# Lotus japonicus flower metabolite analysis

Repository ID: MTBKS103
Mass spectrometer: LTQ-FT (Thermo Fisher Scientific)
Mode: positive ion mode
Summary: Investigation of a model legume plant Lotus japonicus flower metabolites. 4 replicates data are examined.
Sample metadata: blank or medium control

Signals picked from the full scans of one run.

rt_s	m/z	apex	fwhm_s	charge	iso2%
2374	239.149	6.8e3	8	-	-
2375	249.206	5.0e4	7	-	-
2375	329.236	1.1e4	24	-	-
2376	372.259	2.7e4	6	-	-
2378	207.159	7.5e3	5	-	-
2379	327.201	6.2e3	7	-	-
2380	301.205	1.7e4	2	-	-
2381	372.260	6.2e4	3	-	-
2382	266.233	5.1e4	5	-	-
2382	239.149	7.3e3	10	-	-
2383	240.180	1.7e4	8	-	-
2383	261.131	1.5e4	10	-	-
2383	217.105	7.6e3	13	-	-
2384	249.206	4.6e4	7	-	-
2384	272.191	7.2e3	38	-	-
2385	224.186	6.4e3	5	-	-
2385	373.263	5.2e3	15	-	-
2386	284.203	4.4e3	7	-	-
2386	253.220	1.1e4	5	-	-
2388	271.188	3.5e4	4	-	-
2388	432.280	1.1e4	10	-	-
2388	240.181	1.4e4	14	-	-
2388	267.236	9.2e3	14	-	-
2389	327.201	5.0e3	4	-	-
2390	301.203	2.5e4	4	-	-
2390	249.206	4.7e4	5	-	-
2392	239.149	8.4e3	15	-	-
2394	294.260	9.5e3	11	-	-
2394	217.105	8.3e3	8	-	-
2397	249.206	4.4e4	4	-	-
2398	271.188	4.1e4	7	1	-
2398	372.259	2.3e4	11	-	-
2398	252.217	2.1e4	17	-	-
2399	345.231	1.4e4	3	-	-
2400	250.209	4.1e4	3	-	-
2400	266.232	6.1e4	5	1	-
2400	249.206	4.8e4	4	-	-
2400	240.180	1.3e4	5	-	-
2400	217.105	7.9e3	9	-	-
2402	349.183	8.3e3	47	-	-
2405	327.202	1.6e4	3	-	-
2405	266.233	6.2e4	6	-	-
2405	284.207	6.0e4	10	-	-
2405	239.149	6.6e3	6	-	-
2408	261.131	1.7e4	28	-	-
2408	207.159	6.5e3	5	-	-
2409	249.206	5.0e4	4	1	-
2410	266.232	6.5e4	4	-	-
2410	217.104	7.6e3	7	-	-
2410	329.235	3.7e4	3	-	-
2410	327.200	2.4e4	3	-	-
2410	224.186	6.7e3	8	-	-
2411	271.188	5.0e4	3	1	-
2411	229.141	4.5e3	13	-	-
2412	328.228	3.9e3	8	-	-
2412	460.312	3.8e3	6	-	-
2413	266.233	6.0e4	7	-	-
2413	373.262	3.7e3	4	-	-
2414	284.207	6.1e4	25	-	-
2414	271.188	5.0e4	5	-	-
2414	252.217	1.7e4	4	-	-
2414	240.180	1.5e4	7	-	-
2414	217.105	9.0e3	17	-	-
2414	224.186	7.6e3	5	-	-
2414	207.159	6.5e3	7	-	-
2416	250.209	5.6e4	3	-	-
2416	229.141	3.2e3	6	-	-
2417	239.149	6.6e3	11	-	-
2418	252.217	1.6e4	6	-	-
2419	345.230	2.2e4	3	-	-
2419	301.203	2.2e4	3	-	-
2419	266.232	5.7e4	3	-	-
2419	240.180	1.1e4	4	-	-
2420	207.159	6.5e3	8	-	-
2422	261.131	1.5e4	4	-	-
2422	240.181	1.0e4	9	-	-
2422	224.186	5.5e3	9	-	-
2422	229.141	3.7e3	10	-	-
2423	266.232	7.0e4	4	1	-
2423	252.217	1.5e4	12	-	-
2423	345.231	4.4e3	5	-	-
2425	283.175	3.4e4	3	-	-
2426	285.210	3.5e4	3	-	-
2426	271.188	6.3e4	8	-	-
2426	256.175	1.2e4	12	-	-
2427	224.185	4.6e3	5	-	-
2428	373.263	5.1e3	4	-	-
2431	267.236	1.8e4	9	-	-
2431	284.203	4.4e3	4	-	-
2432	295.267	3.6e4	34	-	-
2432	250.209	1.3e4	13	-	-
2434	261.131	2.2e4	12	-	-
2434	272.191	1.7e4	12	-	-
2434	296.270	3.8e3	5	-	-
2436	349.183	1.2e4	44	-	-
2436	327.201	4.5e3	4	-	-
2439	295.267	4.2e4	21	-	-
2443	252.217	1.2e4	11	-	-
2447	217.104	1.0e4	7	-	-
2447	224.186	6.9e3	8	-	-
